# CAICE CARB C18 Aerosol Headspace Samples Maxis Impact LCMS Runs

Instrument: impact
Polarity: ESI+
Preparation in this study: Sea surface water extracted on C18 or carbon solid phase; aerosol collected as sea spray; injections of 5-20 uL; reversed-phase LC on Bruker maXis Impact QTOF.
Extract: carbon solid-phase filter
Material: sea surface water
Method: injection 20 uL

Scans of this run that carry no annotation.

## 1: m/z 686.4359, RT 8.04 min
134.9911 (15), 207.1489 (13), 228.9864 (15), 239.1070 (14), 254.9859 (13), 262.9878 (22), 269.0031 (26), 277.0610 (13), 279.9914 (14), 286.9550 (14), 290.9503 (19), 292.9856 (14), 338.8675 (14), 345.1817 (14), 387.0245 (17), 468.9636 (13), 497.2731 (13), 547.0845 (13), 553.3228 (26), 600.8746 (15), 672.5068 (15), 686.4404 (100)

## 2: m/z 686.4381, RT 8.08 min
133.0870 (15), 145.0462 (12), 204.9394 (11), 211.9992 (12), 212.1990 (11), 228.9861 (13), 248.2039 (12), 269.0066 (12), 286.9681 (11), 305.9089 (10), 392.9417 (10), 420.2027 (12), 440.9477 (13), 447.0777 (11), 451.8499 (10), 454.9580 (10), 497.2654 (24), 506.0428 (12), 519.9277 (12), 578.9193 (11), 666.4889 (11), 686.4355 (100)

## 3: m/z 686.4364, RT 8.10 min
135.0072 (42), 188.9770 (30), 213.2199 (36), 214.9628 (36), 228.9771 (40), 252.8780 (31), 255.8719 (31), 279.9678 (35), 344.9878 (32), 362.8507 (30), 373.1652 (41), 386.9889 (36), 391.1937 (35), 411.8317 (31), 432.1276 (31), 442.8833 (30), 450.8109 (34), 497.3268 (35), 531.8431 (33), 553.3389 (36), 648.6246 (31), 686.4324 (100)

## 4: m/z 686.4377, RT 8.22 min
128.9582 (14), 133.0894 (15), 186.9967 (14), 208.1890 (26), 214.9658 (14), 230.9433 (13), 268.9947 (21), 291.9109 (16), 292.9515 (14), 330.9778 (14), 342.8911 (15), 343.8823 (14), 380.9612 (13), 439.1585 (17), 448.8163 (14), 457.2174 (15), 498.2834 (18), 578.3554 (13), 601.7863 (15), 665.4608 (14), 675.8212 (16), 686.4393 (100)

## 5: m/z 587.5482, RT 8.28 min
184.8989 (13), 187.0040 (12), 197.1579 (13), 220.9752 (13), 222.9809 (12), 262.9922 (20), 266.8887 (12), 285.0078 (13), 300.9041 (14), 310.9413 (16), 331.9589 (15), 333.1664 (16), 343.1254 (52), 359.0013 (14), 368.9977 (16), 460.8471 (12), 476.0000 (15), 557.9932 (21), 558.0179 (16), 558.0735 (14), 570.0595 (12), 587.5504 (100)

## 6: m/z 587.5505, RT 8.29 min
54.9689 (11), 128.9512 (10), 134.1051 (12), 161.0988 (10), 170.1133 (12), 184.9933 (15), 229.1485 (13), 240.9704 (13), 251.1605 (13), 260.8578 (10), 283.2812 (13), 298.9477 (13), 342.8722 (12), 343.1323 (14), 353.1178 (11), 364.8987 (13), 425.1545 (14), 426.1542 (13), 436.3330 (11), 472.9588 (13), 557.9993 (11), 587.5477 (100)

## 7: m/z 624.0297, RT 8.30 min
105.9966 (2), 186.9972 (3), 289.9461 (2), 311.2882 (3), 371.9703 (4), 393.9725 (4), 413.9768 (2), 415.9632 (2), 455.9792 (3), 457.9834 (2), 477.9867 (9), 540.0045 (14), 540.0903 (2), 558.0173 (5), 622.0292 (100)

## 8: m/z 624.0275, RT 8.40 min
125.9915 (3), 274.9255 (2), 290.9264 (2), 350.9482 (2), 353.9592 (3), 393.9684 (5), 395.9593 (3), 413.9702 (2), 455.9903 (3), 457.9659 (2), 457.9889 (2), 476.0048 (3), 477.9895 (6), 540.0068 (18), 558.0194 (7), 622.0284 (100), 622.2399 (2), 624.0271 (4)

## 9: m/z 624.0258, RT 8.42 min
125.9946 (4), 269.9443 (2), 290.9343 (3), 309.9463 (3), 331.9562 (4), 351.9492 (3), 373.9571 (2), 393.9804 (2), 413.9801 (3), 455.9835 (7), 475.9976 (3), 477.9943 (6), 540.0059 (12), 541.0162 (2), 558.0098 (8), 622.0299 (100), 624.0297 (4)

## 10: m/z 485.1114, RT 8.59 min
207.0366 (16), 209.0284 (24), 223.0657 (21), 224.0671 (31), 225.0613 (50), 226.0508 (29), 227.0389 (41), 227.0721 (15), 228.0455 (18), 254.9888 (15), 281.0521 (15), 282.0534 (21), 283.0519 (25), 284.0506 (19), 285.0483 (20), 286.0127 (19), 299.0632 (30), 300.0576 (16), 301.0598 (72), 302.0591 (24), 303.0582 (16), 485.1137 (100)

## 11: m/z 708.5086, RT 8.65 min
186.9955 (11), 228.9814 (16), 254.9800 (5), 268.9989 (11), 310.0969 (6), 353.8354 (5), 383.1423 (6), 439.2050 (16), 440.2045 (9), 495.2663 (100), 496.2703 (32), 497.2793 (6), 551.3276 (65), 551.9995 (5), 552.3315 (26), 553.3264 (13), 607.3896 (49), 608.3940 (27), 609.4137 (9), 663.4520 (53), 664.4528 (40), 665.4615 (10)

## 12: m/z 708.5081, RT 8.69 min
228.9852 (11), 269.0009 (15), 348.8901 (5), 358.8625 (5), 372.1986 (5), 383.1511 (7), 439.2048 (13), 439.2884 (7), 440.2056 (19), 495.1396 (5), 495.2680 (96), 496.2701 (30), 497.2760 (9), 551.3298 (96), 552.3315 (52), 553.3327 (14), 607.3918 (100), 608.3971 (35), 610.3828 (5), 663.4556 (56), 664.4589 (36), 665.4576 (18)

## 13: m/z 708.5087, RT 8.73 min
81.9260 (5), 187.0020 (5), 348.8979 (8), 357.1496 (10), 383.1303 (8), 439.2021 (10), 440.2086 (11), 495.2632 (79), 496.2712 (41), 497.2744 (7), 551.3279 (100), 552.3283 (39), 553.3245 (13), 553.3412 (9), 607.3885 (76), 608.3923 (41), 609.3989 (9), 663.4539 (59), 664.4538 (36), 665.4627 (14), 666.4648 (7), 708.5046 (5)

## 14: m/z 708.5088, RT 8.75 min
228.9812 (8), 254.9756 (6), 311.1692 (5), 333.2425 (5), 357.1483 (6), 383.1525 (9), 439.1999 (17), 440.2095 (6), 495.2658 (71), 496.2677 (35), 497.2739 (11), 551.3262 (100), 552.3268 (36), 553.3300 (8), 607.3899 (55), 608.3931 (29), 609.3997 (13), 610.3879 (6), 663.4536 (50), 664.4528 (43), 665.4576 (15), 708.5103 (8)

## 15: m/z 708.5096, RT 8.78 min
228.9885 (9), 269.0013 (7), 274.7159 (6), 383.1333 (9), 392.9997 (6), 439.2088 (14), 440.2157 (6), 494.4930 (6), 495.2676 (74), 496.2701 (30), 497.2700 (9), 551.3279 (81), 552.3318 (35), 553.3328 (11), 607.3933 (100), 608.3964 (42), 609.3939 (10), 611.9611 (6), 663.4521 (70), 664.4554 (30), 665.4569 (26), 708.5123 (7)

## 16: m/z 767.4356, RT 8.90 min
102.1326 (13), 186.9994 (14), 226.9750 (15), 228.9798 (14), 239.9721 (17), 240.9706 (15), 269.0142 (14), 330.2661 (13), 350.7981 (12), 388.1877 (12), 433.0425 (15), 455.9647 (13), 477.8726 (13), 522.9031 (16), 531.9314 (14), 547.4294 (16), 552.3395 (13), 608.3906 (13), 666.3030 (14), 685.4337 (100), 686.4409 (100), 703.4542 (14)

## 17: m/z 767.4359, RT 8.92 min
129.9855 (10), 168.0348 (11), 172.9754 (9), 186.9966 (19), 214.9688 (11), 227.2385 (10), 228.9864 (10), 242.8668 (9), 252.9732 (12), 253.8754 (10), 268.1346 (11), 268.9981 (19), 348.8972 (10), 472.9684 (15), 615.1873 (11), 626.3893 (10), 652.9321 (11), 683.3849 (12), 685.4356 (100), 685.5064 (13), 686.4412 (35), 687.4510 (13)

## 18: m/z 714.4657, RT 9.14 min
52.0223 (7), 141.0649 (7), 159.0788 (30), 160.0802 (11), 186.9987 (10), 228.9840 (8), 307.1311 (64), 308.1320 (19), 309.1370 (8), 325.1401 (15), 328.2992 (7), 363.1887 (18), 473.1903 (100), 474.1920 (24), 475.2076 (9), 497.2710 (9), 529.2519 (18), 530.2615 (10), 553.3403 (12), 554.3475 (8), 611.4054 (9), 665.4783 (8)

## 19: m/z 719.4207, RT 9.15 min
104.9918 (7), 132.9839 (6), 141.0650 (6), 159.0687 (6), 227.2025 (6), 228.9835 (11), 266.9005 (7), 269.0049 (7), 283.2635 (5), 307.1197 (7), 390.8755 (6), 392.9912 (12), 417.0501 (7), 430.9590 (6), 431.0580 (6), 474.1914 (7), 475.1981 (7), 483.9858 (6), 563.2861 (6), 649.3344 (6), 699.5208 (6), 719.4233 (100)

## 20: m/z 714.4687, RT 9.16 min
56.9670 (13), 159.0779 (41), 160.1011 (15), 184.8963 (15), 254.9029 (14), 303.1956 (16), 304.9779 (16), 307.1299 (100), 308.1289 (27), 327.1436 (14), 363.1945 (21), 364.1914 (15), 455.1730 (15), 456.1934 (17), 473.1917 (96), 474.2002 (30), 475.1908 (23), 552.3443 (21), 553.3179 (20), 608.3782 (16), 609.3969 (16), 666.4645 (24)

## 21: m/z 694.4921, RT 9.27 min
120.9919 (11), 186.9991 (13), 214.9738 (13), 254.9920 (11), 269.0027 (39), 308.9498 (11), 371.1672 (16), 392.9790 (17), 439.2076 (29), 440.2075 (19), 440.7273 (13), 495.2695 (93), 496.2737 (50), 497.2702 (12), 551.3295 (100), 552.3276 (62), 553.3521 (11), 607.3900 (88), 608.3928 (48), 663.4516 (75), 664.4528 (32), 665.4664 (12)

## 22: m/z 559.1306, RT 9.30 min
207.0379 (12), 223.0633 (17), 224.0653 (18), 225.0620 (25), 267.0061 (13), 281.0497 (12), 283.0511 (17), 284.0490 (13), 285.0107 (10), 287.0124 (13), 299.0547 (16), 300.0661 (11), 301.0628 (13), 355.0702 (12), 356.0715 (19), 357.0703 (59), 358.0689 (14), 359.0670 (10), 372.1013 (13), 373.1008 (16), 374.0947 (13), 559.1316 (100)

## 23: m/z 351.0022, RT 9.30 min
104.9921 (100), 105.9190 (7), 105.9989 (14), 106.9016 (10), 137.1321 (9), 152.8483 (8), 154.8511 (17), 164.0886 (12), 184.8877 (42), 184.9892 (15), 185.8893 (9), 185.9904 (11), 186.8402 (10), 186.8866 (10), 186.9966 (82), 210.1016 (8), 225.1183 (9), 225.8947 (11), 227.1996 (8), 234.1062 (7), 269.0009 (18), 349.1871 (11)

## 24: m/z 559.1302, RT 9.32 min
207.0323 (24), 223.0660 (43), 224.0599 (34), 225.0594 (55), 226.0670 (26), 227.0428 (41), 228.9870 (34), 268.9977 (29), 281.0609 (23), 283.0504 (39), 285.0174 (34), 287.0078 (22), 289.0038 (25), 299.0685 (23), 300.0618 (21), 301.0581 (21), 355.0737 (44), 356.0763 (30), 357.0660 (59), 358.0738 (25), 359.0645 (31), 559.1324 (100)

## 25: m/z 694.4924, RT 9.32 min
188.0053 (14), 196.9406 (14), 228.9882 (22), 266.8925 (23), 269.0026 (20), 294.9158 (14), 345.2561 (15), 384.1557 (14), 439.2038 (29), 440.2162 (16), 495.2688 (89), 496.2656 (58), 497.2693 (17), 551.3287 (71), 552.3337 (24), 607.3934 (100), 607.4609 (19), 608.3889 (55), 609.4050 (29), 663.4587 (99), 664.4568 (36), 665.4651 (13)

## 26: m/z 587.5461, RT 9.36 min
142.9420 (9), 184.8890 (9), 201.1206 (12), 231.2098 (10), 251.1541 (12), 256.9839 (10), 258.9001 (9), 281.1010 (9), 286.1846 (10), 296.9922 (12), 308.2829 (13), 352.9655 (9), 355.9235 (9), 357.1621 (11), 425.1834 (10), 457.2737 (12), 460.3830 (9), 520.1469 (13), 530.8957 (11), 565.9141 (10), 585.5445 (13), 587.5465 (100)

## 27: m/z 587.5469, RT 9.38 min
104.9268 (8), 141.1621 (8), 153.0944 (8), 180.1710 (7), 187.0008 (12), 197.9801 (9), 219.1586 (12), 267.9006 (8), 268.9911 (8), 272.0074 (7), 283.2822 (11), 284.8523 (8), 297.0094 (14), 357.1546 (9), 384.1318 (7), 435.2511 (8), 520.3419 (11), 524.4778 (8), 526.8988 (8), 578.6293 (10), 585.4366 (8), 587.5499 (100)

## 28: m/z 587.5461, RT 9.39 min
104.9921 (7), 129.9902 (7), 164.9330 (6), 184.8895 (9), 188.0083 (6), 214.9662 (8), 251.1330 (9), 286.2855 (9), 298.9212 (6), 311.2928 (6), 323.1997 (7), 333.2143 (7), 334.9116 (6), 341.0421 (8), 360.2276 (6), 364.7176 (7), 374.1655 (7), 374.3386 (8), 459.9137 (7), 517.2845 (7), 543.4681 (8), 587.5469 (100)

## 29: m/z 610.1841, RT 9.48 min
228.9876 (18), 239.1025 (42), 266.9897 (33), 267.9979 (24), 281.0562 (20), 281.2969 (32), 282.2838 (44), 283.2781 (31), 283.3206 (18), 285.0096 (35), 299.0688 (24), 299.3049 (37), 300.3152 (46), 309.3277 (28), 310.3106 (100), 327.3376 (52), 328.3406 (18), 355.0748 (87), 356.0765 (37), 357.0670 (23), 415.0451 (21), 565.5797 (28)

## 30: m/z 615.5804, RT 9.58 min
150.0440 (11), 184.8934 (19), 228.9870 (9), 264.9065 (10), 269.0044 (8), 284.2939 (9), 285.0219 (11), 301.0497 (14), 312.3673 (9), 343.2343 (9), 346.8023 (10), 355.0785 (9), 358.0571 (9), 359.0812 (10), 371.1692 (36), 371.2212 (10), 372.1717 (13), 492.0695 (9), 531.2781 (10), 555.4097 (11), 566.5529 (9), 615.5770 (100)

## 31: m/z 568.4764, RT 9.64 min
63.9775 (16), 113.1291 (17), 133.0840 (24), 135.1090 (16), 254.9818 (15), 281.2860 (19), 282.2820 (100), 282.3238 (21), 283.1772 (18), 283.2814 (50), 284.8255 (20), 309.3266 (23), 310.3141 (55), 311.3216 (28), 327.3356 (19), 328.3445 (15), 347.0499 (17), 365.1463 (16), 551.4777 (16), 565.5597 (17), 566.4006 (16), 566.5865 (19)

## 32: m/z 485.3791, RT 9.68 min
129.9880 (4), 165.1423 (4), 177.1196 (4), 184.0969 (4), 184.8912 (8), 211.9532 (4), 220.0157 (5), 233.9722 (4), 235.1204 (4), 241.0944 (5), 244.0210 (4), 251.9748 (4), 255.1158 (5), 262.8598 (4), 325.2761 (4), 327.1905 (6), 348.8898 (4), 383.3094 (5), 407.3250 (4), 482.3163 (4), 483.3423 (4), 485.3808 (100)

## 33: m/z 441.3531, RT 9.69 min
162.9037 (9), 165.1244 (7), 184.8911 (13), 224.8885 (7), 232.0932 (7), 238.0934 (5), 253.9799 (5), 263.2371 (8), 311.3169 (7), 333.2865 (6), 342.2068 (8), 357.1467 (4), 358.1468 (4), 379.1898 (8), 441.3548 (100)

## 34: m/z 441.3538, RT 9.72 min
104.9981 (14), 133.0965 (12), 151.9768 (11), 157.0962 (10), 184.8942 (9), 196.0986 (7), 203.0851 (9), 207.8738 (8), 228.9806 (8), 241.9290 (9), 280.9574 (8), 356.9852 (8), 357.1430 (13), 358.1358 (10), 359.1337 (8), 369.2199 (12), 372.1669 (8), 398.7901 (9), 399.1833 (8), 401.1962 (10), 439.3050 (8), 441.3599 (100)

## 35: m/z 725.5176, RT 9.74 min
133.0879 (8), 144.0764 (15), 155.0987 (6), 157.0862 (5), 166.0995 (7), 177.1144 (7), 187.9946 (6), 221.1402 (6), 227.1458 (5), 231.1220 (7), 243.1482 (6), 266.8914 (7), 279.9850 (5), 284.8170 (8), 314.2396 (6), 344.1373 (5), 543.3983 (5), 559.5034 (6), 657.3607 (7), 685.4359 (100), 686.4346 (47), 687.4449 (21)

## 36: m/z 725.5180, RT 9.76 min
104.9878 (4), 124.0868 (4), 133.0858 (13), 144.0733 (3), 155.1803 (4), 157.0836 (4), 177.1056 (3), 188.1049 (3), 232.1235 (4), 232.9847 (4), 255.2365 (4), 257.9152 (4), 276.1583 (4), 287.1539 (3), 315.1601 (3), 504.9305 (3), 511.3044 (3), 590.6678 (3), 685.4327 (100), 685.8929 (3), 686.4399 (47), 687.4341 (15)

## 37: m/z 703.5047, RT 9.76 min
102.0672 (15), 111.1182 (10), 124.0797 (8), 133.0857 (58), 177.1136 (13), 188.1035 (23), 223.0700 (8), 224.8796 (8), 267.1912 (7), 300.0634 (7), 303.2927 (9), 325.2761 (7), 346.7759 (10), 355.0752 (9), 439.2040 (7), 451.8168 (8), 495.2685 (63), 512.3660 (7), 551.3276 (100), 607.3907 (55), 663.4534 (69), 664.4540 (11)

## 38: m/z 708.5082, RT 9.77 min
144.0724 (4), 188.1021 (3), 228.9787 (3), 383.1390 (3), 439.2034 (19), 440.2080 (10), 495.2672 (93), 496.2691 (25), 497.2706 (7), 551.3279 (100), 551.4686 (3), 552.3334 (35), 553.3309 (10), 607.3915 (83), 608.3952 (36), 609.3910 (8), 663.4546 (66), 664.4568 (43), 664.5508 (3), 665.4631 (6), 666.4685 (4), 705.5110 (3)

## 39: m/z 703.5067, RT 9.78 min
87.0454 (9), 131.0740 (9), 133.0895 (24), 166.0890 (10), 169.2021 (9), 177.1118 (13), 221.1380 (10), 234.1460 (9), 356.0956 (13), 385.1669 (13), 439.2107 (37), 492.5592 (9), 495.2650 (72), 495.3497 (9), 528.2964 (10), 551.3301 (99), 551.3956 (10), 552.3288 (11), 607.0967 (9), 607.3911 (100), 616.5946 (9), 663.4586 (67)

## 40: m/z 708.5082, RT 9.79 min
186.1292 (3), 327.0881 (3), 383.1377 (6), 385.1749 (3), 439.2037 (24), 440.2023 (6), 494.2478 (3), 495.2008 (2), 495.2670 (88), 496.2693 (34), 497.2711 (11), 551.3307 (87), 552.3334 (42), 553.3363 (7), 607.3907 (100), 608.3958 (41), 609.3939 (15), 663.4536 (85), 664.4568 (41), 665.4631 (14), 666.4615 (5), 708.5092 (3)

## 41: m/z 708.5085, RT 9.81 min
129.9836 (3), 327.0749 (4), 383.1406 (3), 439.2025 (19), 440.2085 (7), 495.2673 (100), 496.2672 (33), 497.2761 (8), 551.3311 (76), 551.4352 (4), 552.3318 (34), 553.3397 (12), 607.3893 (85), 607.4879 (3), 608.3937 (39), 609.4014 (11), 663.4550 (74), 664.4575 (27), 664.5558 (4), 664.9141 (5), 665.4662 (14), 705.4875 (4)

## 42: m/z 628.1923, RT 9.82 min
149.0450 (12), 223.0658 (83), 224.0675 (26), 225.0434 (33), 267.0029 (30), 268.9994 (14), 281.0509 (20), 285.0112 (35), 297.0823 (15), 299.0631 (18), 300.0628 (12), 301.0618 (11), 341.0184 (23), 355.0729 (100), 356.0756 (28), 357.0677 (38), 359.0355 (17), 361.0200 (14), 371.0996 (28), 372.0975 (18), 385.1818 (14), 430.0910 (17)

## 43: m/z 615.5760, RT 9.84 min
109.1028 (5), 124.0805 (5), 133.0884 (15), 144.0713 (7), 151.0885 (5), 184.8022 (5), 188.0985 (7), 199.1266 (6), 202.8985 (5), 221.1474 (7), 227.1967 (10), 234.9959 (6), 241.1598 (8), 249.1143 (5), 255.2389 (6), 266.9916 (8), 371.1672 (9), 409.2062 (8), 503.8553 (5), 513.0156 (5), 525.2756 (5), 615.5784 (100)

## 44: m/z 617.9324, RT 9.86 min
102.0658 (24), 124.0806 (14), 133.0864 (39), 134.0898 (15), 135.0910 (12), 153.0874 (13), 155.1029 (19), 177.1150 (28), 177.1388 (12), 180.1020 (12), 188.1075 (14), 199.1354 (14), 204.9946 (11), 221.1516 (15), 222.1441 (12), 227.2072 (21), 243.1716 (12), 253.2925 (16), 269.0083 (14), 283.1825 (12), 349.1698 (12), 615.5779 (100)

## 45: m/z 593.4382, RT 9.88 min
102.0686 (12), 124.0796 (13), 133.0883 (38), 134.0927 (13), 137.0977 (13), 155.1000 (13), 155.1848 (14), 175.1026 (18), 177.1137 (61), 193.0951 (16), 203.8886 (13), 282.3101 (14), 283.1809 (14), 285.2779 (13), 304.2643 (14), 309.3362 (24), 310.3144 (100), 327.3361 (17), 329.2664 (18), 333.1790 (13), 439.2773 (13), 513.3498 (20)

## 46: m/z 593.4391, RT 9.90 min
102.0668 (12), 124.0805 (13), 133.0861 (21), 144.0760 (21), 166.0911 (11), 177.1166 (33), 184.8927 (16), 221.1388 (16), 247.2099 (14), 265.1676 (10), 282.2866 (16), 309.1929 (18), 309.3298 (40), 310.3125 (100), 311.3182 (40), 314.2439 (12), 327.3389 (41), 328.3417 (17), 330.2456 (11), 338.3290 (11), 400.2458 (11), 534.4852 (11)

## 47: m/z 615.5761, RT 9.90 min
104.9983 (7), 133.0827 (9), 155.0991 (8), 166.0948 (8), 167.1780 (8), 178.1272 (7), 186.9930 (12), 195.1507 (7), 200.1295 (9), 212.1652 (7), 222.1452 (10), 283.2841 (7), 284.0497 (8), 300.3158 (8), 326.2102 (8), 359.0592 (7), 403.9577 (8), 454.2095 (8), 487.3486 (8), 527.3791 (7), 612.4666 (11), 615.5847 (100)

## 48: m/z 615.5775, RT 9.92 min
166.0898 (8), 184.8971 (9), 221.0916 (9), 227.2021 (13), 243.1003 (8), 250.1672 (7), 266.9160 (9), 269.0090 (11), 283.2562 (10), 286.8552 (8), 328.3402 (9), 375.0788 (9), 427.3112 (8), 464.2237 (7), 485.3188 (9), 521.3281 (10), 559.5267 (9), 576.3917 (13), 577.3898 (9), 584.5004 (8), 613.4442 (16), 615.5799 (100)

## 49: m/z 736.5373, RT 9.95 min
101.0624 (96), 146.9763 (82), 246.9410 (75), 266.8917 (81), 284.1703 (75), 298.1041 (82), 311.2407 (86), 325.2592 (100), 332.2283 (74), 391.2622 (86), 393.0027 (98), 428.7712 (82), 447.3363 (74), 450.9310 (75), 515.2343 (79), 517.2946 (81), 520.2702 (75), 574.1379 (89), 599.0015 (74), 613.5430 (77), 680.2301 (79), 694.8082 (84)

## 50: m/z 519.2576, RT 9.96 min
111.8976 (2), 144.9295 (3), 161.1273 (2), 166.9930 (2), 167.1060 (3), 184.8938 (6), 187.0010 (3), 252.0639 (4), 307.1131 (10), 308.1216 (3), 333.1967 (3), 336.2819 (2), 347.2474 (2), 363.1720 (16), 363.2297 (3), 419.2307 (3), 420.2410 (3), 435.0652 (2), 458.2061 (3), 475.2690 (3), 517.3765 (6), 519.2645 (100)

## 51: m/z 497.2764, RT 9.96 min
104.9922 (26), 146.9956 (21), 159.0792 (23), 184.8961 (56), 186.9903 (35), 199.1700 (19), 227.2032 (22), 269.0074 (23), 308.1083 (19), 347.7960 (23), 363.1629 (20), 365.1893 (29), 367.3166 (20), 385.1591 (23), 409.2589 (22), 413.3188 (19), 422.2289 (24), 433.0021 (23), 441.2190 (100), 441.2755 (18), 442.2296 (25), 494.5674 (19)

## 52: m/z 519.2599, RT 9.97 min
102.0765 (3), 184.8942 (2), 186.8941 (2), 220.8962 (2), 240.1974 (3), 243.1062 (2), 251.0490 (11), 307.1112 (11), 307.1541 (3), 327.1374 (2), 363.1739 (16), 364.1736 (5), 365.1924 (3), 397.1486 (2), 419.2386 (11), 438.2521 (2), 471.4012 (2), 476.2994 (4), 503.4405 (2), 517.2593 (2), 517.3765 (2), 519.2631 (100)

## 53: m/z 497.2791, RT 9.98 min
56.9597 (10), 104.9942 (9), 177.1677 (8), 181.1147 (11), 184.8860 (10), 189.0516 (9), 231.1345 (9), 255.1545 (10), 268.9948 (9), 292.9899 (10), 309.1008 (10), 344.1379 (9), 367.1488 (9), 379.2722 (9), 441.2181 (34), 442.2093 (23), 442.2910 (8), 457.3072 (9), 481.4315 (8), 492.1539 (8), 494.5655 (17), 497.2808 (100)

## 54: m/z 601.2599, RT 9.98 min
48.0642 (3), 90.0658 (3), 102.1247 (3), 104.9922 (3), 172.9900 (3), 235.9969 (3), 251.1491 (3), 282.2876 (4), 288.9197 (3), 291.1649 (3), 302.0826 (3), 329.1942 (3), 350.9589 (3), 357.1362 (5), 371.1642 (3), 385.1892 (3), 421.0446 (3), 490.3689 (3), 519.2632 (100), 520.2683 (29), 521.2697 (11), 560.5068 (3)

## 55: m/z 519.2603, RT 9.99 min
104.9868 (1), 141.1292 (1), 182.8369 (1), 186.9957 (2), 251.0516 (3), 252.0589 (2), 257.0384 (1), 270.0044 (2), 282.2858 (1), 307.1142 (7), 313.3174 (1), 357.1409 (2), 361.1966 (3), 363.1732 (11), 364.1784 (3), 417.2732 (2), 419.2381 (5), 455.0913 (1), 475.2812 (3), 481.5145 (1), 517.3875 (2), 519.2623 (100)

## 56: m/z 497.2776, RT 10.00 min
125.0993 (6), 186.9917 (8), 191.1737 (6), 245.1195 (6), 251.0546 (7), 252.0386 (6), 307.1183 (6), 308.1053 (9), 309.1096 (8), 334.8721 (6), 335.0905 (5), 337.2452 (6), 363.1704 (6), 364.1726 (11), 413.2653 (16), 414.2664 (8), 414.3005 (6), 441.2141 (18), 441.2936 (11), 442.2165 (8), 494.2645 (7), 497.2800 (100)

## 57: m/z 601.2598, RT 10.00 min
121.0707 (3), 184.8926 (4), 186.9956 (3), 188.0031 (3), 191.0720 (3), 199.1713 (2), 227.0204 (3), 235.1301 (3), 265.1707 (2), 278.2680 (3), 283.2860 (3), 284.8478 (2), 371.1604 (2), 386.2437 (3), 465.7668 (2), 505.7946 (2), 519.0734 (3), 519.2633 (100), 520.2651 (30), 521.2676 (12), 537.2597 (2), 598.3980 (4)

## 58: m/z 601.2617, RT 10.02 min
95.0803 (3), 98.9861 (3), 124.8526 (3), 130.1606 (3), 134.0874 (3), 213.0815 (3), 221.1358 (3), 253.9840 (3), 256.2485 (3), 257.2394 (3), 273.1931 (3), 281.2976 (3), 337.0044 (3), 341.2559 (3), 404.7579 (3), 429.2903 (3), 429.4963 (3), 519.2602 (100), 520.2677 (36), 521.2733 (11), 537.8700 (3), 554.8720 (3)

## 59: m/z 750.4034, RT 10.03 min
109.1028 (3), 141.0560 (3), 157.1015 (3), 302.7846 (3), 331.1418 (3), 341.2630 (3), 371.1642 (3), 405.1978 (3), 458.8233 (3), 519.2777 (4), 605.4377 (3), 693.3533 (4), 696.3510 (6), 708.0038 (4), 709.3822 (100), 709.4788 (5), 709.4941 (6), 710.3842 (45), 711.3793 (54), 711.6425 (4), 712.3799 (33), 713.3777 (7)

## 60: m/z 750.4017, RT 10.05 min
108.0875 (3), 159.1421 (3), 163.0313 (2), 186.1267 (3), 228.9933 (3), 255.1612 (3), 284.9924 (2), 312.2065 (2), 519.2682 (2), 563.3404 (2), 678.3235 (3), 685.4336 (4), 693.3458 (4), 695.3243 (3), 709.0278 (3), 709.3820 (100), 710.3867 (66), 711.3826 (49), 711.4923 (3), 712.3845 (25), 713.3945 (11), 747.5367 (2)

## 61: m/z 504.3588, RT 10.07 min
114.1045 (6), 117.0999 (7), 177.0910 (6), 219.9898 (6), 231.1467 (6), 233.2374 (7), 235.0528 (28), 244.9763 (6), 255.2181 (7), 261.9844 (7), 291.1176 (46), 292.1182 (10), 292.1532 (6), 329.1654 (7), 347.1801 (100), 348.1841 (35), 403.2414 (31), 403.2920 (7), 404.2352 (11), 404.3138 (6), 421.2569 (6), 459.3037 (9)

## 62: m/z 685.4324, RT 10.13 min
177.1256 (2), 186.1267 (2), 281.0483 (3), 300.0679 (2), 327.0871 (2), 359.0294 (2), 439.2032 (3), 496.2733 (4), 497.2753 (5), 519.2550 (6), 520.2600 (3), 521.2587 (3), 552.3358 (6), 553.3342 (3), 601.2672 (2), 608.3919 (3), 609.3925 (4), 610.4031 (2), 664.4734 (3), 665.4678 (5), 682.4338 (3), 685.4378 (100)

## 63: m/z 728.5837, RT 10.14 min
69.0783 (5), 99.1168 (5), 133.0889 (21), 171.1377 (4), 175.0991 (4), 177.1146 (14), 178.1194 (4), 184.8890 (4), 195.2092 (4), 297.3225 (8), 317.6726 (5), 341.3429 (6), 485.2836 (5), 671.4168 (5), 685.4366 (100), 686.4420 (45), 687.4442 (26), 687.9906 (4), 688.4254 (8), 711.5629 (7), 712.5580 (5), 728.5894 (13)
